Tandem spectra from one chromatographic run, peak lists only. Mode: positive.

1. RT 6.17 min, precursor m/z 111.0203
masses = [70.065, 72.937, 77.999, 87.004, 88.004, 89.002, 90.948, 96.009, 97.010, 98.007]
heights = [28, 51, 76, 1000, 805, 391, 37, 130, 482, 189]

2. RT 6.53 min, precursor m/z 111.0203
masses = [58.066, 69.045, 70.065, 72.937, 77.999, 87.004, 88.004, 89.002, 90.948, 96.009, 97.010, 98.007, 98.961, 106.015]
heights = [25, 28, 53, 31, 66, 652, 1000, 385, 30, 56, 482, 210, 23, 25]

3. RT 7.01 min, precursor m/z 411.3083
masses = [80.948, 90.977, 125.879, 154.840, 217.210, 411.308]
heights = [111, 80, 54, 51, 46, 1000]

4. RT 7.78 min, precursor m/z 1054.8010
masses = [69.070, 107.086, 187.820, 196.996, 227.200, 228.204, 257.907, 309.279, 310.282, 492.881, 548.042, 566.743, 975.656, 1042.597]
heights = [49, 51, 37, 38, 1000, 167, 34, 374, 88, 38, 45, 38, 40, 49]

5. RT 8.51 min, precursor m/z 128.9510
masses = [77.999, 82.065, 84.044, 84.081, 86.006, 87.004, 96.009, 111.968, 113.964]
heights = [106, 27, 26, 21, 71, 1000, 97, 58, 757]

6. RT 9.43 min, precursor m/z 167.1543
masses = [84.960, 102.970, 120.081, 120.981, 121.084, 125.986, 128.020, 143.997, 146.030, 167.154]
heights = [1000, 174, 92, 53, 45, 29, 35, 35, 42, 198]

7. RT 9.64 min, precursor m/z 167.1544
masses = [84.960, 102.970, 120.081, 120.981, 121.084, 125.986, 128.019, 143.997, 146.030, 167.154]
heights = [1000, 190, 89, 62, 44, 27, 43, 46, 46, 222]

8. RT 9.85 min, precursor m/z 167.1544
masses = [84.960, 102.970, 120.081, 120.981, 121.084, 125.986, 128.019, 143.997, 146.030, 167.154]
heights = [1000, 174, 95, 65, 31, 33, 45, 50, 31, 229]

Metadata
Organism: Lactobacillus gasseri
Instrument: Q Exactive
Study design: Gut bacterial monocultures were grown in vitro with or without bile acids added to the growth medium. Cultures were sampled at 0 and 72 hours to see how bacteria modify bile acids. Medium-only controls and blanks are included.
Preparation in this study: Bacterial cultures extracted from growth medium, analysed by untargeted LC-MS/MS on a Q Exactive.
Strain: G000014425 | Lactobacillus gasseri ATCC 33323 = JCM 1131
Material: bacterial culture
Treatment: no bile acids (control)
Time: 0 h
Dataset: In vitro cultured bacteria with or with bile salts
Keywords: Bile acids, Mono-culture
Repository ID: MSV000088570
